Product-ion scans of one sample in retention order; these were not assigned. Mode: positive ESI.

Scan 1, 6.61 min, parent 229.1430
Ion m/z	Relative intensity
111.098	63
129.102	338
141.116	47
147.087	406
193.100	112
211.154	999

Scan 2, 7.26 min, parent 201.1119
Ion m/z	Relative intensity
101.085	41
111.063	306
129.051	985
147.064	75
154.963	43
169.014	52
183.079	999

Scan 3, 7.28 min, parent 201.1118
Ion m/z	Relative intensity
101.119	43
111.107	290
129.073	999
147.067	73
154.980	47
169.020	61
183.094	964

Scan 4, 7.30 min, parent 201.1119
Ion m/z	Relative intensity
101.131	40
111.090	287
129.077	969
147.085	80
155.027	48
169.060	62
183.136	999

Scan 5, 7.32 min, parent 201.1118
Ion m/z	Relative intensity
111.115	282
129.088	951
147.090	60
155.074	53
169.049	60
183.120	999

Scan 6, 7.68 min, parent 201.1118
Ion m/z	Relative intensity
111.113	293
129.100	948
147.050	61
155.031	62
157.060	49
169.094	72
183.117	999

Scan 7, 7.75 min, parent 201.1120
Ion m/z	Relative intensity
101.114	47
111.094	286
129.058	987
147.050	67
155.032	54
157.006	50
169.005	91
173.050	40
183.079	999

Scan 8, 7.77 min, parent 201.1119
Ion m/z	Relative intensity
111.104	281
129.086	927
147.183	76
155.060	52
169.140	69
183.108	999

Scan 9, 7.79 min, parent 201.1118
Ion m/z	Relative intensity
101.105	44
111.071	302
129.079	961
147.039	61
155.092	56
157.019	42
169.028	80
183.102	999

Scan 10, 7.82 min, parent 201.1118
Ion m/z	Relative intensity
101.097	45
111.075	288
129.032	956
147.072	74
154.987	64
156.947	51
168.989	84
183.080	999

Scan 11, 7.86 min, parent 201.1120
Ion m/z	Relative intensity
111.094	281
129.119	950
147.104	71
155.042	55
169.122	79
183.130	999

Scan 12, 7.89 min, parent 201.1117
Ion m/z	Relative intensity
101.119	42
111.095	262
129.087	905
147.097	63
155.048	44
157.024	42
169.020	83
183.138	999

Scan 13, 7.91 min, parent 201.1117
Ion m/z	Relative intensity
111.064	280
129.050	947
147.074	79
154.922	52
157.073	51
168.991	97
183.078	999

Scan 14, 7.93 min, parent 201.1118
Ion m/z	Relative intensity
111.122	279
129.077	999
147.100	62
155.121	42
157.046	46
169.015	88
183.132	994

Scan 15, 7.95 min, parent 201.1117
Ion m/z	Relative intensity
101.060	47
111.068	241
129.056	926
147.071	60
154.982	58
156.982	49
169.010	85
183.074	999

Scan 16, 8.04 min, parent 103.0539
Ion m/z	Relative intensity
56.129	63
60.119	122
71.123	76
74.149	124
84.093	128
85.093	999

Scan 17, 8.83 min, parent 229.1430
Ion m/z	Relative intensity
111.086	65
129.103	319
141.111	42
147.091	384
193.111	112
197.046	43
211.125	999

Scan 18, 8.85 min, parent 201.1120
Ion m/z	Relative intensity
101.103	40
111.074	294
129.071	941
147.041	74
155.049	62
157.004	56
169.035	95
183.107	999
186.187	45

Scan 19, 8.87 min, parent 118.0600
Ion m/z	Relative intensity
59.078	60
87.066	101
88.123	138
88.999	999
100.115	300
103.028	42
105.078	69

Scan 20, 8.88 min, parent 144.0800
Ion m/z	Relative intensity
84.060	358
88.115	138
98.031	568
99.013	199
100.056	238
101.036	499
102.038	146
102.974	56
111.051	192
112.142	999
115.117	55
116.104	268
117.126	746
118.085	90
126.156	436
129.128	59

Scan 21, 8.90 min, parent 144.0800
Ion m/z	Relative intensity
84.079	253
99.105	169
100.057	84
101.084	447
103.118	74
111.082	133
112.042	507
116.067	370
117.098	999
118.097	97
122.160	97
126.108	430
127.003	920
128.116	65

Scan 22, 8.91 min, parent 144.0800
Ion m/z	Relative intensity
100.071	46
101.069	253
110.999	513
112.096	468
113.031	81
115.048	62
116.088	112
117.143	913
126.137	401
127.081	999

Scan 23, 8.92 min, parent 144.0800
Ion m/z	Relative intensity
100.077	43
101.004	106
112.050	309
114.957	90
117.128	999
126.169	197
127.142	910

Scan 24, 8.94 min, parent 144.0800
Ion m/z	Relative intensity
84.075	96
84.917	84
88.102	43
99.100	106
100.066	68
101.072	78
102.025	93
117.135	638
126.063	513
127.162	999
128.125	118
129.060	103

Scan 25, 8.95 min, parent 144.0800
Ion m/z	Relative intensity
84.115	134
101.065	284
102.045	175
111.110	93
112.103	420
113.059	135
114.087	57
116.105	361
127.025	999
128.079	44

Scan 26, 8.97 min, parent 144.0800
Ion m/z	Relative intensity
58.080	47
99.108	352
100.060	67
101.090	217
111.090	54
112.127	132
114.150	49
116.139	275
117.092	495
126.002	157
127.066	999

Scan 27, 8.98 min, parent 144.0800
Ion m/z	Relative intensity
99.132	316
101.069	250
112.150	218
117.137	179
118.149	80
127.038	999
128.071	71

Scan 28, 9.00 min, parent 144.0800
Ion m/z	Relative intensity
100.042	48
101.049	181
112.056	268
115.037	64
116.155	182
127.146	999

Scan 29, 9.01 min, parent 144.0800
Ion m/z	Relative intensity
84.076	168
99.128	260
99.996	49
101.018	148
112.122	202
117.109	96
126.130	125
127.145	999

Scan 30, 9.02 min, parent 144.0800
Ion m/z	Relative intensity
84.053	189
98.111	235
99.074	258
99.961	92
100.980	262
102.098	76
112.040	339
126.170	236
127.003	999

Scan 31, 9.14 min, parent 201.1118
Ion m/z	Relative intensity
101.076	42
111.096	277
129.076	857
147.062	62
155.034	68
157.004	77
169.031	79
170.886	40
173.051	43
183.099	999
186.054	85

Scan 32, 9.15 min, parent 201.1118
Ion m/z	Relative intensity
111.108	260
129.080	875
147.124	53
155.049	44
156.997	58
169.038	59
173.095	58
183.139	999
186.112	43

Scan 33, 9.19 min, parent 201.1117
Ion m/z	Relative intensity
111.110	289
129.059	920
147.068	52
155.105	62
157.008	67
169.090	75
183.088	999
186.168	58
201.110	42

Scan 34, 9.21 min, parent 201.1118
Ion m/z	Relative intensity
111.096	279
129.081	849
147.041	58
154.999	47
156.997	56
169.024	73
183.081	999
186.124	60

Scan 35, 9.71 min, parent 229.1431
Ion m/z	Relative intensity
111.076	59
129.102	314
141.100	42
147.067	390
181.085	44
193.130	120
197.060	60
211.139	999

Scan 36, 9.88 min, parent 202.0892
Ion m/z	Relative intensity
113.115	145
139.078	86
156.102	48
185.071	999

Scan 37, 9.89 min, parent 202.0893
Ion m/z	Relative intensity
113.080	159
139.107	87
156.112	50
185.093	999

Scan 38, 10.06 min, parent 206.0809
Ion m/z	Relative intensity
118.125	51
130.115	68
146.058	42
160.102	677
170.060	51
173.958	106
188.065	999

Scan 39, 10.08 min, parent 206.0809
Ion m/z	Relative intensity
118.119	55
130.108	58
146.088	47
160.088	686
170.104	49
173.973	118
188.052	999

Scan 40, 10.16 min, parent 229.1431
Ion m/z	Relative intensity
129.103	294
147.085	361
187.178	61
193.199	94
197.093	72
211.167	999

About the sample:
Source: Homo sapiens
Acquired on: LTQ Orbitrap Velos (Thermo Scientific)
Material: maternal plasma
Dataset: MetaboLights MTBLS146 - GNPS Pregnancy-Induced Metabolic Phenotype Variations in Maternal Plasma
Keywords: Homo sapiens
Repository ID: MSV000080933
